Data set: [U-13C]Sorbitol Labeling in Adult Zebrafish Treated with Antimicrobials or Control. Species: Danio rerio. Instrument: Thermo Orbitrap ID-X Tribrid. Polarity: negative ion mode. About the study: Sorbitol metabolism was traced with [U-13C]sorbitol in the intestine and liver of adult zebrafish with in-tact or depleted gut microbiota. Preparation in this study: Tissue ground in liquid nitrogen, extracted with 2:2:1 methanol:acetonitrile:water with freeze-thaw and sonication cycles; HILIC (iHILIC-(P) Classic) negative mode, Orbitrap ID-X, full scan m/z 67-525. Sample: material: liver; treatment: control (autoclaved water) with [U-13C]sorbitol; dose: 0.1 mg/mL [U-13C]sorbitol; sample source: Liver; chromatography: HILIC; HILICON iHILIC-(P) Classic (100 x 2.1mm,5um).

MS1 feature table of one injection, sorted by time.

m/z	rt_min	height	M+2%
611.504	1.27	6.5e3	-
375.221	1.27	6.2e3	-
361.236	1.27	5.9e3	-
408.221	1.27	5.8e3	-
166.040	1.27	5.5e3	-
315.076	1.27	5.2e3	-
365.342	1.27	4.9e3	-
149.009	1.27	4.7e3	-
445.368	1.27	4.1e3	-
459.332	1.27	4.0e3	-
284.240	1.27	3.6e3	-
76.015	1.27	2.8e3	-
242.176	1.28	4.7e4	-
413.291	1.28	3.3e4	-
461.291	1.28	2.6e4	-
81.809	1.28	2.0e4	-
171.102	1.28	1.7e4	-
295.264	1.28	1.2e4	-
70.313	1.28	8.0e3	-
351.220	1.28	8.0e3	-
158.126	1.28	7.3e3	-
82.060	1.28	6.6e3	-
70.817	1.28	6.4e3	-
365.225	1.28	5.3e3	-
563.504	1.28	5.2e3	-
70.312	1.28	4.4e3	-
168.989	1.28	4.1e3	-
273.170	1.28	4.0e3	-
326.982	1.28	4.0e3	-
398.032	1.28	3.9e3	-
437.291	1.28	3.9e3	-
317.226	1.28	3.6e3	-
161.045	1.28	3.2e3	-
239.138	1.28	3.1e3	-
116.035	1.28	2.7e3	-
396.348	1.28	7.4e4	-
269.248	1.28	6.8e4	-
415.307	1.28	4.0e4	-
367.213	1.28	3.2e4	-
328.225	1.28	1.5e4	-
297.279	1.28	1.4e4	-
187.097	1.28	1.3e4	-
257.139	1.28	1.3e4	-
605.408	1.28	1.1e4	-
275.201	1.28	9.2e3	-
343.285	1.28	7.9e3	-
443.337	1.28	6.5e3	-
69.809	1.28	6.3e3	-
337.236	1.28	6.2e3	-
383.208	1.28	5.8e3	-
363.253	1.28	5.7e3	-
191.180	1.28	4.5e3	-
69.808	1.28	4.0e3	-
463.306	1.28	3.8e3	-
82.059	1.28	3.8e3	-
171.066	1.28	3.6e3	-
607.473	1.28	3.5e3	-
271.191	1.28	3.5e3	-
71.972	1.28	3.2e3	-
75.734	1.28	3.1e3	-
277.217	1.29	7.3e4	23
305.179	1.29	5.3e4	7
267.233	1.29	2.6e4	-
205.159	1.29	2.1e4	-
412.343	1.29	1.9e4	-
315.254	1.29	1.9e4	-
225.149	1.29	1.2e4	-
410.328	1.29	9.0e3	-
145.050	1.29	7.2e3	-
583.473	1.29	6.2e3	-
539.505	1.29	6.1e3	-
361.260	1.29	5.8e3	-
499.310	1.29	5.6e3	-
537.489	1.29	5.5e3	-
475.224	1.29	5.3e3	-
511.473	1.29	5.2e3	-
435.275	1.29	5.0e3	-
247.137	1.29	4.0e3	-
311.150	1.29	3.3e3	-
491.014	1.29	3.2e3	-
295.227	1.30	1.3e4	-
251.201	1.30	6.1e3	-
311.186	1.30	5.4e3	-
154.063	1.30	4.2e3	-
297.243	1.31	2.2e4	-
337.187	1.31	7.0e3	-
373.259	1.31	4.4e3	-
195.139	1.31	5.7e4	-
327.222	1.31	2.6e4	-
279.225	1.31	1.2e4	-
233.154	1.31	1.2e4	-
223.134	1.31	1.1e4	-
247.170	1.31	8.5e3	-
291.160	1.31	7.7e3	-
916.607	1.31	4.5e3	-
387.275	1.31	4.5e3	-
295.155	1.31	4.0e3	-
725.536	1.31	3.2e3	-
428.338	1.31	3.1e3	-
211.134	1.32	3.3e4	-
891.595	1.32	2.2e4	-
893.610	1.32	1.8e4	-
936.575	1.32	8.8e3	-
879.595	1.32	4.2e3	-
313.202	1.32	3.8e3	-
285.207	1.33	1.5e4	-
918.623	1.33	5.7e3	-
876.576	1.33	3.3e3	-
869.611	1.33	2.7e3	-
241.144	1.34	2.5e4	-
454.227	1.34	5.4e3	-
343.212	1.34	3.2e3	-
329.233	1.34	2.9e3	-
892.606	1.34	3.6e4	-
888.575	1.34	3.4e4	-
307.155	1.34	7.8e3	-
894.617	1.34	7.5e3	-
850.596	1.34	4.2e3	-
294.167	1.34	4.1e3	-
555.273	1.34	4.0e3	-
850.560	1.34	3.6e3	-
287.186	1.34	3.5e3	-
259.191	1.34	2.6e3	-
762.508	1.35	9.2e4	23
834.529	1.35	7.9e4	16
816.576	1.35	5.4e4	-
890.591	1.35	5.0e4	-
788.524	1.35	3.2e4	-
838.560	1.35	2.8e4	-
844.607	1.35	2.6e4	-
193.159	1.35	1.6e4	-
846.622	1.35	1.6e4	-
911.564	1.35	1.3e4	29
840.575	1.35	1.2e4	-
746.513	1.35	1.2e4	16
862.560	1.35	1.2e4	-
909.549	1.35	1.2e4	-
776.524	1.35	7.3e3	-
832.513	1.35	6.8e3	-
814.539	1.35	6.2e3	-
814.561	1.35	4.7e3	-
767.542	1.35	4.4e3	-
897.549	1.35	2.8e3	-
533.312	1.35	2.7e3	-
804.555	1.35	2.6e3	-
806.498	1.36	2.5e4	-
842.591	1.36	1.8e4	-
378.232	1.36	1.1e4	-
73.030	1.36	8.9e3	-
225.186	1.36	5.9e3	-
871.534	1.36	5.3e3	-
832.607	1.36	4.3e3	-
314.233	1.36	3.7e3	-
375.202	1.36	3.5e3	-
96.970	1.36	3.5e3	-
820.514	1.36	3.4e3	-
744.554	1.36	3.4e3	-
99.020	1.36	3.2e3	-
830.591	1.36	2.8e3	-
249.186	1.36	2.8e3	-
427.233	1.36	2.7e3	-
885.549	1.37	8.4e4	16
883.534	1.37	7.1e4	-
881.518	1.37	3.1e4	-
786.508	1.37	2.0e4	-
907.534	1.37	9.8e3	-
792.576	1.37	9.4e3	-
73.295	1.37	8.9e3	-
241.180	1.37	7.5e3	-
736.492	1.37	7.3e3	-
224.165	1.37	6.4e3	-
878.592	1.37	6.1e3	-
285.170	1.37	5.4e3	-
367.234	1.37	5.2e3	-
375.179	1.37	4.7e3	-
848.544	1.37	3.7e3	-
281.176	1.37	3.6e3	-
738.507	1.37	3.5e3	-
359.207	1.37	3.4e3	-
311.222	1.37	2.8e3	-
740.524	1.37	2.7e3	-
297.170	1.38	2.7e4	-
857.518	1.38	1.8e4	-
587.359	1.38	1.6e4	-
910.557	1.38	1.1e4	-
269.212	1.38	1.0e4	-
269.139	1.38	1.0e4	-
766.539	1.38	8.1e3	-
73.294	1.38	7.8e3	-
879.502	1.38	6.7e3	-
271.227	1.38	6.0e3	-
294.170	1.38	6.0e3	-
861.549	1.38	5.4e3	-
905.518	1.38	4.6e3	-
716.523	1.38	4.6e3	-
169.050	1.38	4.4e3	-
211.170	1.38	4.3e3	-
389.164	1.38	4.1e3	-
313.238	1.38	3.8e3	-
269.175	1.38	3.3e3	-
804.576	1.38	3.3e3	-
812.523	1.38	2.8e3	-
361.205	1.38	2.6e3	-
939.595	1.38	2.6e3	-
329.152	1.39	3.0e4	28
220.146	1.39	2.5e4	-
855.503	1.39	9.4e3	-
323.171	1.39	8.9e3	-
833.518	1.39	6.8e3	-
228.206	1.39	5.2e3	-
343.176	1.39	4.9e3	-
255.197	1.39	4.2e3	-
378.192	1.39	4.0e3	-
285.172	1.39	3.7e3	-
299.186	1.39	3.5e3	-
225.062	1.39	3.0e3	-
359.172	1.39	2.9e3	-
415.234	1.39	2.7e3	-
286.203	1.39	8.8e4	-
318.228	1.39	2.3e4	-
197.154	1.39	9.9e3	-
227.165	1.39	8.1e3	-
226.181	1.39	7.8e3	-
527.305	1.39	4.7e3	-
211.171	1.39	4.6e3	-
331.176	1.39	4.4e3	-
111.020	1.39	3.1e3	-
121.040	1.39	3.1e3	-
272.186	1.40	7.7e3	-
407.169	1.40	6.3e3	-
207.139	1.40	3.8e3	-
742.539	1.40	3.8e3	-
257.212	1.40	3.6e3	-
304.213	1.40	3.3e3	-
370.169	1.40	3.0e3	-
371.207	1.40	2.8e3	-
345.147	1.40	2.7e3	-
293.188	1.41	1.9e4	-
239.165	1.41	3.5e3	-
513.289	1.42	1.0e4	-
228.070	1.42	8.5e3	-
298.111	1.42	3.6e3	-
205.123	1.42	3.1e3	-
871.691	1.42	3.0e3	-
283.245	1.42	3.0e3	-
305.160	1.43	4.8e3	-
243.196	1.44	6.8e3	-
112.052	1.44	5.1e3	-
258.170	1.44	4.2e3	-
253.111	1.44	3.6e3	-
213.149	1.44	2.3e4	-
210.077	1.44	8.1e3	-
209.154	1.44	6.7e3	-
289.165	1.44	4.8e3	-
228.071	1.44	4.2e3	-
283.119	1.44	2.6e3	-
761.582	1.45	1.7e4	-
207.105	1.45	6.5e3	-
308.026	1.45	5.7e3	-
501.289	1.45	3.9e3	-
327.246	1.45	3.5e3	-
274.202	1.45	3.5e3	-
183.104	1.45	2.9e3	-
251.150	1.46	2.5e4	-
481.236	1.46	1.5e4	-
376.144	1.46	7.6e3	-
240.134	1.46	4.3e3	-
265.180	1.46	2.8e3	-
253.144	1.47	1.5e4	-
169.123	1.47	8.8e3	-
229.180	1.47	8.1e3	-
255.242	1.47	3.4e3	-
199.134	1.48	3.6e4	-
191.107	1.48	2.2e4	-
319.176	1.48	5.1e3	-
201.113	1.49	5.3e4	-
215.165	1.49	2.0e4	-
213.015	1.49	1.9e4	-
381.192	1.49	1.7e4	-
259.155	1.49	1.4e4	-
217.144	1.49	1.3e4	-
155.108	1.49	1.2e4	-
388.180	1.49	8.5e3	-
257.175	1.49	6.6e3	-
270.207	1.49	5.5e3	-
435.252	1.49	5.5e3	-
283.155	1.49	5.4e3	-
527.268	1.49	4.6e3	-
394.227	1.49	4.5e3	-
303.181	1.49	4.5e3	-
125.061	1.49	4.0e3	-
344.154	1.49	4.0e3	-
274.166	1.49	4.0e3	-
225.076	1.49	3.6e3	-
128.010	1.49	3.6e3	-
209.094	1.49	3.6e3	-
113.024	1.49	3.4e3	-
288.181	1.49	3.3e3	-
153.056	1.49	2.7e3	-
478.294	1.49	6.8e4	-
356.172	1.49	6.7e4	-
529.284	1.49	5.5e4	62
498.290	1.49	5.1e4	-
580.362	1.49	4.3e4	-
582.378	1.49	4.0e4	-
626.346	1.49	2.9e4	-
397.187	1.49	2.6e4	-
524.278	1.49	2.4e4	-
506.325	1.49	2.2e4	-
578.347	1.49	2.2e4	-
197.118	1.49	2.1e4	-
436.283	1.49	1.6e4	-
229.144	1.49	1.3e4	-
183.139	1.49	1.2e4	-
285.126	1.49	1.1e4	-
547.295	1.49	1.1e4	-
214.145	1.49	1.0e4	-
364.180	1.49	1.0e4	-
619.289	1.49	1.0e4	-
201.149	1.49	1.0e4	-
545.315	1.49	9.9e3	-
330.138	1.49	9.0e3	-
599.320	1.49	8.9e3	-
248.096	1.49	8.4e3	-
243.125	1.49	8.1e3	-
613.303	1.49	7.9e3	-
230.139	1.49	7.8e3	-
409.236	1.49	7.5e3	-
132.827	1.49	7.3e3	-
275.149	1.49	7.3e3	-
372.166	1.49	7.3e3	-
248.079	1.49	6.8e3	-
87.045	1.49	6.8e3	-
255.123	1.49	6.7e3	-
325.165	1.49	6.7e3	-
127.076	1.49	6.4e3	-
167.107	1.49	6.2e3	-
543.300	1.49	5.9e3	-
315.181	1.49	5.7e3	-
181.087	1.49	5.4e3	-
317.161	1.49	5.4e3	-
362.164	1.49	5.3e3	-
127.113	1.49	5.2e3	-
305.172	1.49	5.2e3	-
311.186	1.49	5.1e3	-
297.134	1.49	5.0e3	-
275.113	1.49	5.0e3	-
360.149	1.49	4.9e3	-
595.289	1.49	4.8e3	-
257.103	1.49	4.8e3	-
135.045	1.49	4.7e3	-
292.140	1.49	4.5e3	-
617.272	1.49	4.3e3	-
291.145	1.49	4.1e3	-
392.211	1.49	3.8e3	-
182.009	1.49	3.7e3	-
571.289	1.49	3.4e3	-
433.236	1.49	3.2e3	-
329.161	1.49	2.9e3	-
141.055	1.49	2.8e3	-
347.171	1.49	2.8e3	-
418.326	1.49	2.6e3	-
183.102	1.50	6.0e4	-
189.113	1.50	5.8e4	-
524.299	1.50	2.1e4	-
476.278	1.50	2.1e4	-
213.113	1.50	2.1e4	-
466.294	1.50	2.0e4	-
203.128	1.50	2.0e4	-
504.310	1.50	1.8e4	-
215.092	1.50	1.6e4	-
494.325	1.50	1.6e4	-
215.128	1.50	1.5e4	-
101.061	1.50	1.4e4	-
243.123	1.50	1.4e4	-
508.341	1.50	1.4e4	-
211.099	1.50	1.3e4	-
245.139	1.50	1.3e4	-
231.123	1.50	1.2e4	-
168.103	1.50	1.2e4	-
154.087	1.50	1.1e4	-
205.108	1.50	9.4e3	-
132.825	1.50	8.4e3	-
225.113	1.50	8.2e3	-
228.160	1.50	7.6e3	-
233.103	1.50	7.4e3	-
141.092	1.50	7.0e3	-
247.082	1.50	6.6e3	-
273.134	1.50	6.6e3	-
231.087	1.50	6.6e3	-
153.092	1.50	6.5e3	-
213.076	1.50	6.3e3	-
287.150	1.50	6.1e3	-
231.160	1.50	6.0e3	-
517.284	1.50	5.8e3	-
263.149	1.50	5.7e3	-
139.076	1.50	5.7e3	-
219.123	1.50	5.6e3	-
271.118	1.50	5.5e3	-
262.075	1.50	5.2e3	-
